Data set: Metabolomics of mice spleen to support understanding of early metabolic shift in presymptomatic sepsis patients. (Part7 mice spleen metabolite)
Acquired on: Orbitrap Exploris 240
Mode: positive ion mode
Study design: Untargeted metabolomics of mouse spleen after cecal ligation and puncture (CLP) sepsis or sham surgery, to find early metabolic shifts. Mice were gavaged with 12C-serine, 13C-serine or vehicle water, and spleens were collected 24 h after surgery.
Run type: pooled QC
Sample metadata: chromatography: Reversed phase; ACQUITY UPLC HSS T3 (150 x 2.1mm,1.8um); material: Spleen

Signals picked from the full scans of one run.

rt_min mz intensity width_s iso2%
5.20 243.183 3.8e5 3 -
5.20 430.488 3.7e5 3 -
5.20 537.278 3.1e5 3 -
5.20 334.690 3.0e5 3 -
5.21 302.195 8.7e5 3 -
5.21 603.383 5.4e5 3 -
5.21 159.028 4.2e5 4 -
5.21 99.044 2.9e5 3 -
5.21 678.422 2.9e5 2 -
5.22 527.980 1.2e6 3 -
5.22 362.086 8.0e5 3 -
5.22 262.645 6.5e5 3 -
5.22 524.283 5.1e5 3 -
5.22 359.240 4.7e5 3 -
5.22 328.696 3.5e5 3 -
5.23 331.234 3.0e6 3 -
5.23 310.140 1.9e6 3 -
5.23 441.209 1.4e6 2 -
5.23 208.133 9.8e5 5 -
5.23 555.253 5.6e5 3 -
5.23 272.124 3.7e5 3 -
5.23 431.215 3.1e5 3 -
5.24 211.105 1.6e6 3 -
5.24 345.250 6.1e5 3 -
5.24 357.250 5.8e5 4 -
5.24 478.251 4.7e5 2 -
5.24 389.251 4.0e5 3 -
5.24 289.048 3.8e5 3 -
5.24 513.964 3.6e5 3 -
5.26 177.102 2.8e6 3 -
5.26 302.182 1.6e6 3 -
5.26 557.183 1.4e6 2 -
5.26 365.219 1.2e6 3 -
5.26 456.220 9.9e5 3 -
5.26 375.260 9.1e5 3 -
5.26 451.230 6.1e5 3 -
5.26 354.214 5.7e5 3 -
5.26 306.060 5.4e5 4 -
5.26 629.326 5.2e5 3 -
5.26 385.238 5.0e5 3 -
5.26 372.671 5.0e5 3 -
5.26 429.188 4.7e5 3 -
5.26 317.182 4.1e5 3 -
5.26 239.648 3.3e5 3 -
5.26 549.617 3.1e5 3 -
5.27 335.151 2.7e6 3 -
5.27 290.086 2.4e6 4 -
5.27 535.201 2.1e6 3 -
5.27 283.129 1.6e6 3 -
5.27 324.192 1.6e6 3 -
5.27 669.295 9.9e5 3 -
5.27 395.229 8.4e5 4 -
5.27 447.269 8.1e5 3 -
5.27 345.213 6.5e5 3 -
5.27 153.054 5.4e5 3 -
5.27 153.041 5.3e5 3 -
5.27 430.314 3.6e5 3 -
5.27 135.030 3.5e5 3 -
5.27 359.192 3.3e5 6 -
5.27 442.749 3.1e5 5 -
5.28 120.066 1.7e6 3 -
5.28 260.161 1.5e6 3 -
5.28 241.116 1.0e6 3 -
5.28 201.123 8.8e5 3 -
5.28 288.155 8.1e5 3 -
5.28 215.660 4.5e5 3 -
5.28 171.113 4.4e5 3 -
5.28 709.622 3.9e5 4 -
5.28 709.822 3.2e5 3 -
5.28 357.213 3.1e5 3 -
5.28 282.143 3.0e5 3 -
5.29 364.742 2.1e6 3 -
5.29 260.197 1.8e6 3 -
5.29 327.190 6.3e5 3 -
5.29 482.708 4.9e5 3 -
5.29 571.320 3.2e5 3 -
5.30 333.192 1.4e6 3 -
5.30 359.240 7.9e5 5 -
5.30 746.394 3.9e5 3 -
5.30 245.099 3.8e5 5 -
5.30 120.081 3.2e5 3 -
5.31 346.197 9.9e5 3 -
5.31 235.111 8.8e5 3 -
5.31 229.663 7.6e5 3 -
5.31 661.316 7.1e5 3 -
5.31 414.271 5.3e5 3 -
5.31 469.965 4.8e5 3 -
5.31 387.271 4.7e5 3 -
5.32 239.137 2.5e6 3 -
5.32 320.175 2.0e6 3 -
5.32 551.322 1.7e6 3 -
5.32 455.284 1.3e6 3 -
5.32 118.086 1.0e6 80 -
5.32 367.884 6.1e5 3 -
5.32 331.234 5.3e5 3 -
5.32 361.245 4.9e5 3 -
5.32 218.152 4.7e5 3 -
5.32 199.144 4.4e5 3 -
5.32 483.286 4.1e5 3 -
5.32 317.079 3.9e5 3 -
5.32 367.150 3.3e5 3 -
5.32 488.284 3.1e5 4 -
5.32 402.246 2.8e5 4 -
5.33 723.829 1.6e6 3 -
5.33 724.030 1.4e6 4 -
5.33 724.231 9.3e5 3 -
5.33 192.138 9.1e5 5 -
5.33 375.239 8.5e5 3 -
5.33 724.431 6.5e5 3 -
5.33 723.629 6.2e5 3 -
5.33 749.634 5.9e5 3 -
5.33 749.433 4.7e5 4 -
5.33 904.785 4.6e5 3 -
5.33 603.526 4.0e5 3 -
5.33 749.834 3.6e5 5 -
5.33 904.534 3.6e5 3 -
5.33 713.619 3.3e5 3 -
5.33 617.360 3.3e5 3 -
5.33 749.234 3.0e5 3 -
5.34 359.229 2.2e6 3 -
5.34 375.188 1.7e6 3 -
5.34 116.071 1.5e6 4 -
5.34 388.256 1.3e6 3 -
5.34 539.326 9.7e5 3 -
5.34 153.041 9.4e5 3 -
5.34 285.083 7.5e5 3 -
5.34 518.265 5.6e5 3 -
5.34 430.277 5.6e5 3 -
5.34 193.131 5.3e5 3 -
5.34 462.785 5.2e5 3 -
5.34 347.192 5.2e5 3 -
5.34 397.220 4.9e5 3 -
5.34 274.140 4.6e5 3 -
5.34 385.256 4.2e5 5 -
5.34 594.851 4.0e5 3 -
5.34 603.358 3.8e5 3 -
5.34 307.065 3.7e5 3 -
5.34 713.820 3.7e5 4 -
5.34 451.266 3.6e5 3 -
5.34 397.170 3.5e5 3 -
5.34 434.730 3.4e5 3 -
5.34 345.250 3.2e5 3 -
5.34 381.213 3.0e5 7 -
5.36 201.123 2.8e6 3 -
5.36 776.461 1.6e6 3 -
5.36 363.753 1.1e6 3 -
5.36 297.108 1.1e6 3 -
5.36 292.169 1.0e6 3 -
5.36 350.219 9.5e5 3 -
5.36 311.124 9.4e5 3 -
5.36 391.182 7.5e5 3 -
5.36 389.251 7.4e5 3 -
5.36 373.256 6.4e5 3 -
5.36 293.113 6.3e5 3 -
5.36 501.267 5.2e5 4 -
5.36 130.086 4.8e5 3 -
5.36 543.999 4.0e5 3 -
5.36 740.632 3.9e5 3 -
5.36 389.203 3.4e5 3 -
5.36 446.016 3.2e5 3 -
5.36 391.237 2.8e5 3 -
5.37 267.643 2.6e6 3 -
5.37 534.278 1.8e6 3 18
5.37 279.134 1.6e6 3 -
5.37 316.127 1.5e6 3 -
5.37 294.689 8.6e5 3 -
5.37 373.281 7.7e5 3 -
5.37 572.324 7.7e5 3 -
5.37 235.658 6.6e5 3 -
5.37 594.685 5.8e5 3 -
5.37 782.416 5.7e5 2 -
5.37 429.495 4.8e5 3 -
5.37 470.309 4.7e5 3 -
5.37 291.119 4.7e5 3 -
5.37 429.746 3.7e5 3 -
5.38 520.772 2.8e6 3 -
5.38 499.239 1.6e6 3 -
5.38 290.171 7.2e5 3 -
5.38 531.176 6.9e5 3 -
5.38 275.125 5.1e5 3 -
5.38 451.787 4.5e5 2 -
5.38 276.181 4.1e5 3 -
5.38 266.092 3.9e5 3 -
5.38 389.237 3.6e5 3 -
5.38 377.714 3.6e5 3 -
5.38 692.214 2.8e5 3 -
5.39 442.277 9.2e5 4 -
5.39 565.761 8.2e5 3 -
5.39 338.202 3.8e5 3 -
5.40 366.214 1.0e6 3 -
5.40 517.262 7.9e5 3 -
5.40 524.767 5.9e5 3 -
5.40 459.256 5.2e5 3 -
5.40 733.829 4.0e5 4 -
5.40 348.177 3.8e5 3 -
5.40 271.182 3.5e5 3 -
5.40 734.030 3.2e5 3 -
5.40 734.231 2.8e5 3 -
5.41 411.224 2.0e6 3 -
5.41 359.265 1.5e6 3 -
5.41 490.786 1.2e6 3 -
5.41 455.262 6.5e5 3 -
5.41 584.297 6.4e5 3 -
5.41 683.876 5.7e5 4 -
5.41 359.241 3.9e5 5 -
5.41 456.252 3.6e5 5 -
5.42 278.117 1.5e6 3 -
5.42 485.359 1.2e6 3 -
5.42 336.711 4.4e5 3 -
5.43 282.142 1.7e6 3 -
5.43 345.250 1.3e6 3 -
5.43 161.092 4.9e5 4 -
5.43 343.198 4.6e5 3 -
5.43 144.066 4.3e5 3 -
5.43 431.712 3.6e5 3 -
5.43 407.229 3.0e5 5 -
5.44 546.987 1.1e6 3 -
5.44 298.115 9.4e5 3 -
5.44 349.659 8.9e5 3 -
5.44 225.087 7.4e5 3 -
5.44 656.587 7.3e5 3 -
5.44 706.624 7.0e5 3 -
5.44 706.423 6.8e5 3 -
5.44 583.284 6.4e5 3 -
5.44 656.387 6.4e5 3 -
5.44 393.250 6.1e5 3 -
5.44 706.823 6.0e5 3 -
5.44 337.080 5.6e5 3 -
5.44 656.788 5.3e5 3 -
5.44 235.111 4.4e5 3 -
5.44 292.145 3.7e5 3 -
5.44 732.228 3.6e5 3 -
5.44 656.187 3.4e5 4 -
5.44 388.255 3.4e5 3 -
5.44 732.027 3.2e5 4 -
5.44 706.223 3.2e5 4 -
5.44 698.311 2.9e5 3 -
5.44 707.025 2.8e5 4 -
5.45 241.118 1.2e6 3 -
5.45 391.201 1.2e6 3 -
5.45 495.286 1.0e6 3 -
5.45 820.232 7.1e5 3 -
5.45 819.980 6.3e5 3 -
5.45 467.259 5.6e5 3 -
5.45 274.091 4.3e5 3 -
5.45 259.129 4.2e5 3 -
5.45 88.112 3.3e5 3 -
5.45 728.033 3.2e5 3 -
5.45 732.428 3.1e5 3 -
5.47 338.171 2.4e6 3 -
5.47 465.292 2.1e6 3 -
5.47 360.701 1.4e6 3 -
5.47 288.203 1.2e6 3 -
5.47 318.202 5.5e5 5 -
5.47 359.229 4.9e5 3 -
5.47 606.862 4.3e5 3 -
5.47 727.833 3.8e5 3 -
5.47 303.095 3.3e5 3 -
5.47 263.139 3.1e5 3 -
5.47 728.233 3.1e5 3 -
5.47 120.081 2.8e5 3 -
5.48 361.199 2.7e6 3 -
5.48 493.644 1.7e6 3 -
5.48 620.011 5.7e5 4 -
5.48 512.651 4.8e5 3 -
5.48 739.962 3.8e5 2 -
5.48 553.815 3.5e5 3 -
5.48 148.060 3.2e5 3 -
5.48 386.186 2.9e5 3 -
5.48 606.695 2.9e5 4 -
5.48 369.545 2.8e5 3 -
5.49 340.198 1.1e6 3 -
5.49 342.159 7.7e5 3 -
5.49 401.287 6.2e5 3 -
5.50 418.266 9.6e5 3 -
5.50 252.159 6.1e5 5 -
5.50 355.198 3.8e5 5 -
5.50 593.354 3.2e5 4 -
5.51 320.175 2.2e6 3 -
5.51 199.144 1.3e6 3 -
5.51 310.174 1.3e6 3 -
5.51 389.690 1.3e6 4 -
5.51 310.140 1.2e6 3 -
5.51 373.706 1.1e6 3 -
5.51 708.920 9.0e5 3 -
5.51 472.949 8.7e5 3 -
5.51 581.804 7.5e5 4 -
5.51 746.402 5.6e5 3 -
5.51 581.553 4.6e5 3 -
5.51 662.696 3.8e5 3 -
5.51 567.677 3.7e5 3 -
5.51 612.304 3.7e5 4 -
5.52 219.134 2.2e6 3 -
5.52 157.110 1.2e6 3 -
5.52 196.118 1.0e6 3 -
5.52 775.068 8.5e5 3 -
5.52 402.271 6.8e5 3 -
5.52 387.272 6.5e5 3 -
5.52 354.115 4.9e5 3 -
5.52 748.042 4.9e5 3 -
5.52 434.280 4.8e5 3 -
5.52 778.373 4.4e5 3 -
5.52 303.166 4.4e5 3 -
5.52 530.954 4.2e5 3 -
5.52 497.794 4.0e5 3 -
5.52 325.148 3.7e5 3 -
5.52 934.800 3.6e5 3 -
5.52 748.443 3.4e5 3 -
5.52 290.171 3.4e5 3 -
5.53 485.188 2.7e6 3 -
5.53 81.033 1.4e6 3 -
5.53 117.055 1.2e6 3 -
5.53 281.053 1.1e6 3 -
5.53 563.005 9.0e5 3 -
5.53 712.237 8.7e5 3 -
5.53 99.044 7.0e5 3 -
5.53 296.194 6.9e5 3 -
5.53 640.378 6.7e5 3 -
5.53 690.883 6.3e5 3 -
5.53 470.146 5.6e5 3 -
5.53 156.104 5.3e5 3 -
5.53 137.087 5.3e5 3 -
5.53 748.242 5.1e5 3 -
5.53 935.051 4.3e5 3 -
5.53 357.250 3.8e5 7 -
5.53 570.667 3.7e5 3 -
5.53 788.207 3.6e5 3 -
5.53 126.118 3.5e5 3 -
5.53 253.116 3.5e5 3 -
5.53 69.034 3.2e5 3 -
5.53 187.108 3.0e5 3 -
5.53 795.927 3.0e5 3 -
5.53 644.301 2.9e5 3 -
5.53 343.022 2.9e5 3 -
5.54 232.154 2.7e6 3 -
5.54 359.240 9.6e5 3 -
5.54 689.346 4.8e5 3 -
5.54 276.155 4.8e5 3 -
5.54 556.345 4.5e5 3 -
5.54 298.137 4.4e5 3 -
5.54 384.722 4.3e5 3 -
5.54 818.417 4.2e5 3 -
5.54 286.176 4.1e5 5 -
5.55 251.106 1.5e6 3 -
5.55 171.113 1.1e6 3 -
5.55 255.132 1.0e6 3 -
5.55 509.314 8.6e5 2 -
5.55 389.251 6.3e5 3 -
5.55 369.716 3.0e5 3 -
5.56 134.081 1.8e6 3 -
5.56 565.675 1.7e6 3 -
5.56 227.139 1.2e6 3 -
5.56 474.304 8.5e5 3 -
5.56 157.097 5.8e5 3 -
5.56 848.009 5.7e5 3 -
5.56 403.230 5.1e5 3 -
5.56 353.216 4.9e5 3 -
5.56 268.127 4.6e5 3 -
5.56 676.387 4.2e5 4 -
5.56 209.102 3.2e5 3 -
5.58 188.068 2.7e6 3 -
5.58 149.060 2.5e6 3 -
5.58 131.049 1.6e6 3 -
5.58 550.163 1.5e6 3 -
5.58 566.654 1.3e6 3 -
5.58 266.011 1.2e6 3 -
5.58 385.085 1.2e6 3 -
5.58 246.145 1.0e6 4 -
5.58 418.266 9.1e5 3 -
5.58 373.208 9.1e5 3 -
5.58 421.256 9.1e5 3 -
5.58 103.054 8.2e5 3 -
5.58 634.336 6.3e5 3 -
5.58 714.236 4.8e5 3 -
5.58 812.354 4.4e5 3 -
5.58 405.228 4.0e5 3 -
5.58 317.182 3.8e5 4 -
5.58 167.083 2.9e5 3 -
5.59 350.184 2.5e6 3 -
5.59 349.167 2.1e6 3 -
5.59 697.326 2.0e6 3 -
5.59 406.680 1.8e6 3 -
5.59 373.256 1.6e6 3 -
5.59 390.214 1.4e6 3 -
5.59 699.362 1.3e6 3 -
5.59 247.111 1.1e6 20 -
5.59 485.308 7.1e5 3 -
5.59 86.183 4.4e5 2 -
5.59 604.665 3.7e5 3 -
5.60 436.255 1.9e6 3 -
5.60 545.810 1.5e6 3 -
5.60 271.109 1.5e6 3 -
5.60 150.058 1.3e6 3 -
5.60 779.843 8.9e5 3 -
5.60 452.740 8.8e5 2 -
5.60 819.245 4.9e5 3 -
5.60 361.209 4.9e5 3 -
5.60 974.551 4.7e5 3 -
5.60 819.447 4.7e5 3 -
5.60 819.647 4.3e5 3 -
